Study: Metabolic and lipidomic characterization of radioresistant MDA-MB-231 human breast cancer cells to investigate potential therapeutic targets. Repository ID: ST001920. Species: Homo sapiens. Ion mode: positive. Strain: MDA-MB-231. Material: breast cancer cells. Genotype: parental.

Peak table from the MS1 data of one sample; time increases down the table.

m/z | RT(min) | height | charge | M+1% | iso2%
1008.7 | 0.79 | 2.1e4 | - | - | -
806.6 | 0.79 | 1.7e4 | 1 | 56 | -
1039.4 | 0.79 | 2.5e4 | - | - | -
798.9 | 0.79 | 2.3e4 | - | - | -
1072.2 | 0.79 | 1.6e4 | - | - | -
808.4 | 0.79 | 2.5e4 | - | - | -
986.4 | 0.79 | 2.4e4 | - | - | -
1014.6 | 0.79 | 2.2e4 | - | - | -
758.0 | 0.79 | 2.2e4 | - | - | -
685.0 | 0.79 | 1.9e4 | - | - | -
1071.7 | 0.79 | 1.8e4 | - | - | -
834.9 | 0.79 | 1.6e4 | - | - | -
1088.6 | 0.79 | 1.6e4 | - | - | -
762.5 | 0.79 | 3.3e4 | - | - | -
818.2 | 0.79 | 3.0e4 | - | - | -
611.2 | 0.79 | 2.9e4 | - | - | -
508.6 | 0.79 | 2.9e4 | - | - | -
762.3 | 0.79 | 2.9e4 | - | - | -
1041.3 | 0.79 | 2.2e4 | 1 | 63 | -
943.7 | 0.79 | 1.7e4 | - | - | -
533.4 | 0.79 | 1.6e4 | - | - | -
578.8 | 0.80 | 2.9e4 | - | - | -
810.8 | 0.80 | 2.0e4 | - | - | -
639.4 | 0.80 | 1.9e4 | - | - | -
811.4 | 0.80 | 1.9e4 | - | - | -
986.7 | 0.80 | 1.6e4 | - | - | -
823.1 | 0.80 | 2.8e4 | - | - | -
768.5 | 0.80 | 2.6e4 | - | - | -
703.5 | 0.80 | 2.3e4 | - | - | -
809.9 | 0.80 | 1.8e4 | - | - | -
836.2 | 0.80 | 1.7e4 | - | - | -
734.8 | 0.80 | 3.3e4 | - | - | -
1009.1 | 0.80 | 3.1e4 | - | - | -
718.5 | 0.80 | 2.8e4 | - | - | -
774.7 | 0.80 | 2.2e4 | 1 | 73 | -
704.8 | 0.80 | 2.0e4 | - | - | -
731.8 | 0.80 | 1.7e4 | - | - | -
1013.9 | 0.80 | 3.0e4 | - | - | -
796.7 | 0.80 | 2.3e4 | - | - | -
577.0 | 0.80 | 2.1e4 | - | - | -
676.9 | 0.80 | 1.7e4 | - | - | -
1069.7 | 0.80 | 1.7e4 | - | - | -
1168.3 | 0.81 | 3.1e4 | - | - | -
986.4 | 0.81 | 2.3e4 | 1 | 73 | -
831.9 | 0.81 | 2.0e4 | - | - | -
614.6 | 0.81 | 2.0e4 | - | - | -
1019.3 | 0.81 | 1.8e4 | 1 | 58 | -
561.1 | 0.81 | 1.7e4 | - | - | -
668.2 | 0.81 | 1.7e4 | 1 | 54 | -
1054.3 | 0.81 | 1.7e4 | - | - | -
776.7 | 0.81 | 1.6e4 | - | - | -
800.3 | 0.81 | 3.4e4 | - | - | -
706.6 | 0.81 | 2.9e4 | - | - | -
706.7 | 0.81 | 2.4e4 | - | - | -
832.7 | 0.81 | 2.0e4 | - | - | -
944.2 | 0.81 | 1.8e4 | - | - | -
748.7 | 0.81 | 1.6e4 | - | - | -
642.0 | 0.81 | 1.6e4 | - | - | -
789.8 | 0.81 | 2.9e4 | - | - | -
1035.3 | 0.81 | 2.1e4 | - | - | -
837.4 | 0.81 | 1.8e4 | - | - | -
766.6 | 0.81 | 1.7e4 | - | - | -
898.0 | 0.81 | 1.6e4 | - | - | -
611.5 | 0.81 | 1.6e4 | - | - | -
747.6 | 0.81 | 2.1e4 | - | - | -
815.8 | 0.81 | 2.0e4 | - | - | -
792.5 | 0.81 | 1.9e4 | - | - | -
1043.3 | 0.81 | 1.9e4 | - | - | -
684.0 | 0.81 | 1.7e4 | - | - | -
624.5 | 0.81 | 1.6e4 | - | - | -
625.3 | 0.81 | 1.6e4 | - | - | -
749.4 | 0.81 | 1.9e4 | - | - | -
615.0 | 0.81 | 1.8e4 | - | - | -
670.8 | 0.81 | 1.7e4 | - | - | -
833.4 | 0.81 | 1.7e4 | - | - | -
537.1 | 0.82 | 2.1e4 | - | - | -
806.2 | 0.82 | 2.1e4 | - | - | -
1034.3 | 0.82 | 2.1e4 | - | - | -
686.1 | 0.82 | 2.0e4 | - | - | -
591.0 | 0.82 | 1.9e4 | - | - | -
685.2 | 0.82 | 1.8e4 | - | - | -
766.3 | 0.82 | 1.7e4 | - | - | -
1042.4 | 0.82 | 1.6e4 | - | - | -
758.2 | 0.82 | 2.9e4 | - | - | -
703.7 | 0.82 | 2.4e4 | - | - | -
945.0 | 0.82 | 2.1e4 | - | - | -
533.2 | 0.82 | 1.7e4 | - | - | -
842.5 | 0.82 | 1.7e4 | 1 | 84 | -
808.5 | 0.82 | 3.0e4 | - | - | -
609.0 | 0.82 | 2.7e4 | - | - | -
1036.6 | 0.82 | 2.3e4 | - | - | -
1084.2 | 0.82 | 2.2e4 | - | - | -
1039.1 | 0.82 | 1.7e4 | - | - | -
831.3 | 0.82 | 1.7e4 | - | - | -
585.4 | 0.82 | 2.2e4 | - | - | -
537.3 | 0.82 | 2.0e4 | - | - | -
625.1 | 0.82 | 1.8e4 | - | - | -
776.4 | 0.82 | 1.7e4 | - | - | -
775.9 | 0.82 | 1.8e4 | - | - | -
772.6 | 0.82 | 1.8e4 | - | - | -
